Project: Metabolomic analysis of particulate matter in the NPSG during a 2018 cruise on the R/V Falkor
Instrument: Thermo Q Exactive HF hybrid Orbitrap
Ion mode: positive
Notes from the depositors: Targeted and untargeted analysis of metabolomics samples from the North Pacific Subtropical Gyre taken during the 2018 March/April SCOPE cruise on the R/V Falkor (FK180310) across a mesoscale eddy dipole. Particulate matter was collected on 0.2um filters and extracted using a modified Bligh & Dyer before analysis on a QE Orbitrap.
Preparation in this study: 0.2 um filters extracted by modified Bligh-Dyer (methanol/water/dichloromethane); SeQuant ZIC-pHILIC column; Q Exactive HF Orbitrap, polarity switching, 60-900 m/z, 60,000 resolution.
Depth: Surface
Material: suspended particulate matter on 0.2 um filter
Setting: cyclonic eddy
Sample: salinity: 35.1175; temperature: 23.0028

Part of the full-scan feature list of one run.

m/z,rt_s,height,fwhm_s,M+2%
141.000,5,7.2e5,6,-
214.089,6,1.6e7,7,-
84.056,6,3.8e6,4,-
85.040,6,3.1e6,3,-
99.056,6,2.0e6,4,-
158.027,6,1.8e6,7,4
81.045,6,1.2e6,5,-
124.087,6,1.1e6,4,-
84.045,6,1.1e6,4,-
98.072,6,6.6e5,3,-
126.066,6,6.6e5,3,-
125.071,6,5.7e5,4,-
72.045,6,4.6e5,3,-
68.050,6,3.7e5,3,-
113.071,6,3.1e5,3,-
86.061,7,4.6e5,5,-
74.097,8,1.0e7,5,-
88.076,8,1.4e6,31,-
72.081,8,1.2e6,5,-
111.092,8,7.4e5,3,-
113.108,8,4.0e5,6,-
100.113,8,3.3e5,11,-
115.051,8,3.0e5,4,-
169.086,9,1.2e6,467,-
61.040,9,9.3e5,10,-
99.044,9,5.0e5,478,-
282.279,9,4.2e5,9,-
171.102,9,4.1e5,467,-
119.086,9,3.6e5,37,-
181.122,9,3.0e5,477,-
97.065,10,1.4e6,343,-
111.081,10,1.0e6,477,-
272.970,10,3.5e5,101,-
127.075,10,3.0e5,307,-
122.097,11,6.3e6,558,-
80.050,11,1.0e6,10,-
115.076,11,6.0e5,468,-
94.066,15,3.5e5,24,-
348.202,93,1.1e6,9,-
304.175,93,1.1e6,10,-
214.090,97,1.6e6,8,5
118.065,98,1.0e6,84,-
324.202,98,3.2e5,127,-
280.175,99,5.1e5,6,-
228.196,99,4.6e5,19,-
263.149,99,3.0e5,6,-
113.060,100,1.5e6,16,-
236.149,100,3.4e5,6,-
153.091,102,4.0e5,484,-
171.149,104,3.2e5,25,-
198.185,105,1.2e6,12,-
196.170,105,1.0e6,7,-
172.133,105,2.7e5,26,-
432.280,107,3.4e5,7,-
184.170,108,8.8e5,20,-
388.254,108,7.5e5,6,-
226.180,109,9.7e5,7,-
244.191,109,6.7e5,7,-
344.228,111,1.1e6,7,-
283.175,112,5.8e5,5,-
300.202,113,1.1e6,6,-
87.092,115,4.5e5,5,-
239.149,117,1.5e6,5,-
188.958,117,8.0e5,6,-
190.957,117,7.5e5,6,-
256.175,117,6.0e5,5,-
397.912,117,4.1e5,6,-
399.911,117,3.7e5,8,-
100.076,119,1.2e6,474,-
195.123,122,4.3e6,5,-
114.092,122,1.1e6,20,-
212.149,122,6.5e5,5,-
109.102,122,6.2e5,475,-
262.165,122,4.0e5,410,-
155.107,122,3.3e5,475,-
138.091,123,7.1e6,457,-
95.086,123,8.1e5,475,-
183.102,123,7.4e5,467,-
109.065,123,6.2e5,473,-
227.128,123,5.4e5,467,-
141.091,123,3.4e5,478,-
165.091,123,3.4e5,465,-
125.096,123,3.2e5,479,-
167.107,123,3.1e5,470,-
139.112,123,3.0e5,468,-
198.149,123,3.0e5,5,-
202.180,123,6.4e5,15,-
239.139,123,6.0e5,8,-
125.060,123,2.9e5,479,-
112.076,124,3.5e5,483,-
185.081,124,2.9e5,14,-
152.071,127,2.2e6,19,-
151.096,129,1.7e6,21,-
168.123,129,6.7e5,21,-
124.076,134,5.0e5,158,-
124.041,135,7.4e5,132,-
312.040,137,1.3e6,324,-
182.118,137,3.0e5,33,-
260.113,145,6.5e5,22,-
123.055,148,2.2e6,22,-
130.086,149,4.6e5,269,-
144.982,179,4.3e6,182,44
233.915,179,6.4e5,46,-
235.913,179,5.6e5,47,-
87.092,180,6.1e5,5,-
121.040,185,8.4e5,18,-
139.050,185,5.7e5,19,-
171.084,189,3.0e6,17,-
153.074,189,2.2e6,18,-
124.039,193,1.4e6,20,-
150.112,194,4.5e5,21,-
214.064,200,3.4e5,26,-
181.127,208,4.9e5,23,-
87.092,208,4.7e5,4,-
273.089,210,3.0e5,19,-
268.104,213,1.9e6,20,-
160.133,214,3.9e5,16,-
138.056,229,4.6e7,16,-
136.062,229,5.1e6,16,-
83.061,229,3.3e6,548,-
388.036,229,8.4e5,14,-
137.059,229,7.5e5,16,-
355.934,229,6.3e5,225,-
233.915,229,5.0e5,217,-
139.053,230,5.7e5,16,-
181.102,247,5.1e5,17,-
166.086,259,4.7e5,31,-
120.081,260,3.4e5,21,-
154.053,265,6.7e5,14,-
174.022,272,6.1e5,15,-
116.107,280,3.8e5,129,-
137.046,287,1.1e6,19,-
112.051,290,1.4e6,18,-
188.092,291,2.9e5,18,-
144.102,302,4.5e6,19,-
138.055,302,2.1e6,4,-
87.092,302,1.5e6,4,-
101.071,302,6.0e5,4,-
132.102,303,7.6e6,22,-
206.139,308,5.8e5,25,-
157.097,312,1.2e6,24,-
151.144,313,2.4e6,14,-
401.125,313,1.9e6,14,-
326.056,313,3.4e5,24,-
76.076,314,5.9e7,22,-
77.080,314,2.1e6,21,-
162.112,315,1.1e6,23,-
130.159,315,8.0e5,22,-
117.049,324,1.2e7,16,1
112.051,324,1.5e6,16,-
233.089,324,4.9e5,13,-
90.092,327,6.6e5,16,-
92.037,330,8.1e5,506,-
181.011,331,5.0e7,20,-
180.008,331,9.4e5,19,-
179.005,331,9.4e5,21,-
288.180,331,2.8e5,416,-
127.075,333,2.8e5,33,-
204.123,335,5.6e5,32,-
123.100,339,5.6e5,264,-
141.066,340,1.1e6,19,-
322.186,340,4.0e5,424,-
278.160,341,4.1e5,465,-
292.175,342,3.4e5,446,-
133.099,343,5.1e5,21,-
123.103,343,3.3e5,17,-
118.086,344,2.2e8,21,-
124.100,344,3.2e7,20,-
119.083,344,8.6e5,19,-
336.202,344,6.7e5,427,-
392.228,344,3.3e5,386,-
123.081,345,3.2e6,475,-
111.092,345,1.7e6,4,-
138.055,345,1.4e6,4,-
87.092,345,1.1e6,4,-
121.101,345,7.3e5,474,-
139.075,345,6.1e5,485,-
137.096,345,6.1e5,482,-
126.103,345,5.9e5,4,-
97.076,345,5.9e5,4,-
334.186,345,5.8e5,457,-
318.191,345,5.6e5,424,-
380.228,345,4.8e5,194,-
362.217,345,4.7e5,355,-
179.107,345,4.6e5,465,-
367.094,345,4.5e5,5,-
290.160,345,4.3e5,464,-
113.108,345,3.8e5,11,-
378.212,345,3.5e5,415,-
376.233,345,3.4e5,181,-
195.138,345,3.2e5,465,-
110.072,345,2.9e5,437,-
181.170,345,2.9e5,480,-
109.076,345,2.7e5,4,-
123.097,346,8.9e5,20,-
118.123,346,3.9e5,15,-
193.122,348,2.8e5,475,-
353.936,349,1.3e6,226,-
235.913,349,4.6e5,218,-
153.077,355,1.1e6,24,-
105.070,356,4.2e5,28,-
137.046,358,4.0e5,23,-
248.149,358,3.4e5,469,-
211.133,360,4.6e5,480,-
205.089,370,4.4e5,19,-
160.097,371,2.0e6,20,-
347.145,371,1.0e6,19,-
97.065,378,1.3e6,137,-
138.055,379,1.7e7,19,-
176.128,379,7.4e5,20,-
225.079,385,4.2e5,21,-
186.113,387,4.0e5,28,-
112.051,387,3.4e5,21,-
175.108,389,5.4e5,24,-
185.092,394,5.2e5,21,-
139.050,398,4.8e5,34,-
209.084,399,1.1e6,19,5
170.118,399,8.9e5,26,-
153.054,400,4.5e5,23,-
152.057,401,2.1e7,16,1
162.112,401,1.6e7,17,1
155.054,401,7.7e6,16,-
174.039,401,1.9e6,17,-
168.066,401,7.3e5,184,-
177.036,401,7.2e5,16,-
285.144,401,3.2e5,18,-
146.118,408,6.9e5,17,-
148.097,410,3.5e6,17,-
236.149,410,1.4e6,19,-
104.071,410,1.3e6,148,-
180.102,413,3.5e6,17,-
173.092,414,1.0e6,16,-
168.069,414,3.3e5,14,-
121.032,415,2.9e7,15,5
165.058,415,6.5e6,16,5
62.061,416,5.2e6,476,-
147.047,416,3.4e6,16,5
161.100,417,3.7e5,20,-
160.097,420,5.0e6,19,-
166.086,420,6.1e5,18,-
180.044,420,3.8e5,116,-
126.137,421,7.7e5,18,-
181.011,424,3.2e5,7,-
122.081,425,2.0e6,14,-
80.132,425,3.7e5,19,-
72.081,426,2.9e5,25,-
97.992,428,8.8e5,127,-
181.031,428,5.9e5,89,-
191.074,428,4.6e5,16,-
160.133,429,1.5e6,17,-
124.044,429,4.4e5,130,-
82.014,429,4.3e5,123,-
171.113,434,1.1e6,486,-
155.081,439,1.3e7,16,-
178.107,439,4.1e5,16,-
223.063,444,3.3e5,16,-
70.066,446,3.0e5,21,-
116.071,447,2.2e6,17,-
227.980,447,1.7e6,34,-
225.982,447,1.5e6,34,-
207.069,447,7.0e5,16,-
176.128,447,6.9e5,16,-
158.118,447,4.6e5,17,-
283.906,447,2.9e5,26,-
241.960,447,2.8e5,36,-
186.954,449,3.8e5,34,-
77.110,449,3.6e5,16,-
194.118,449,3.0e5,526,-
123.115,450,3.7e6,17,-
122.108,450,9.1e5,16,-
181.127,451,3.3e5,25,-
143.082,453,2.4e6,17,-
243.958,453,2.8e5,34,-
184.956,454,3.5e5,34,-
152.071,460,2.1e6,58,-
144.102,463,2.9e6,17,-
106.087,463,5.3e5,18,-
123.040,467,1.0e7,132,15
139.018,467,1.9e6,137,-
141.051,467,1.6e6,113,-
164.067,468,8.3e6,143,15
166.046,470,3.8e5,103,-
292.014,471,3.4e5,382,-
250.988,471,9.2e6,385,-
166.086,471,9.1e5,16,-
265.003,471,9.1e5,385,-
268.014,471,6.9e5,384,-
161.063,471,4.1e5,22,-
132.102,476,3.1e7,19,-
133.105,480,2.1e6,18,-
160.097,480,1.2e6,20,-
129.102,480,2.9e5,115,-
138.047,491,5.9e5,19,-
63.027,492,1.2e6,18,-
135.047,493,2.2e8,19,5
136.047,493,1.7e6,18,-
271.129,493,2.7e5,17,-
162.112,494,4.9e6,27,-
160.133,494,3.3e5,19,-
761.011,495,3.2e5,38,-
179.074,496,4.2e6,23,5
146.117,496,3.0e6,25,-
193.089,497,1.2e6,9,5
131.070,497,4.1e5,10,-
223.063,497,3.7e5,17,-
129.066,499,2.8e6,16,-
191.074,499,3.1e5,20,-
147.121,499,2.9e5,21,-
759.014,501,5.0e5,39,-
757.017,503,6.4e5,38,-
111.092,503,6.3e5,4,-
87.092,503,4.8e5,4,-
755.019,503,4.6e5,38,-
138.055,503,4.0e5,4,-
119.090,503,2.9e5,4,-
137.052,509,2.8e5,12,-
88.113,514,3.3e5,17,-
236.149,518,2.5e6,14,-
246.097,519,3.3e5,21,-
212.095,527,2.3e6,176,-
101.108,527,3.0e5,9,-
94.546,527,2.7e5,12,-
149.063,528,9.0e5,5,-
259.129,529,9.0e5,9,-
134.081,529,2.9e5,22,-
289.139,535,6.9e5,16,-
148.106,536,2.3e6,21,-
165.132,537,5.1e5,21,-
176.128,540,1.3e6,17,-
74.097,543,1.4e7,8,-
192.123,548,2.8e5,12,-
135.047,549,1.6e6,4,-
116.118,549,4.8e5,9,-
195.069,550,3.4e5,12,-
389.056,551,4.0e5,55,-
340.047,552,2.7e6,63,-
336.053,552,1.7e6,62,-
342.044,552,1.1e6,62,-
395.047,552,5.3e5,54,-
608.059,552,3.1e5,36,-
656.069,552,3.1e5,37,-
713.066,552,1.6e7,54,-
711.069,552,1.3e7,54,-
717.061,552,6.7e6,54,43
709.073,552,6.4e6,54,-
252.144,552,4.7e6,9,2
444.057,552,2.0e6,52,-
707.076,552,1.5e6,54,-
337.051,552,2.8e5,48,-
556.054,553,6.6e5,39,-
269.125,553,3.7e5,6,-
135.047,554,2.0e6,3,-
179.040,554,1.6e6,60,-
550.063,554,8.9e5,44,-
872.076,554,4.6e5,34,-
662.061,554,3.8e5,48,-
186.160,554,3.1e5,6,-
104.107,555,2.9e7,5,-
553.059,557,2.0e6,42,-
499.057,557,1.8e6,50,-
501.054,557,1.2e6,50,-
607.060,557,7.3e5,42,-
287.044,557,5.9e5,54,-
181.038,557,5.7e5,58,-
101.108,557,5.4e5,5,-
417.555,557,3.5e5,38,-
715.063,558,1.2e7,54,-
338.050,558,3.5e6,61,-
714.065,558,2.4e6,46,-
712.068,558,2.2e6,38,-
552.060,558,2.0e6,45,-
121.068,558,1.6e6,5,-
551.062,558,1.4e6,46,-
555.056,558,1.0e6,45,-
721.055,558,9.0e5,55,-
605.063,558,6.7e5,42,-
874.073,558,6.7e5,27,57
283.050,558,5.9e5,53,-
419.552,558,4.5e5,42,-
418.553,558,4.4e5,43,-
127.087,558,4.3e5,5,-
609.057,558,3.6e5,39,-
201.123,558,3.0e5,5,-
115.087,559,9.9e5,5,-
873.075,559,5.8e5,28,-
871.078,559,3.7e5,28,-
164.128,559,3.5e5,4,-
130.098,559,3.4e5,6,-
73.077,559,3.3e5,5,-
137.063,560,1.3e6,5,-
103.087,560,8.8e5,5,-
365.550,560,2.8e5,38,-
554.057,561,1.8e6,46,-
177.043,561,1.7e6,59,-
391.053,561,9.9e5,54,-
285.047,561,9.9e5,54,-
393.050,561,9.3e5,54,-
442.060,561,7.7e5,52,-
450.048,561,5.6e5,52,-
445.055,561,5.0e5,48,-
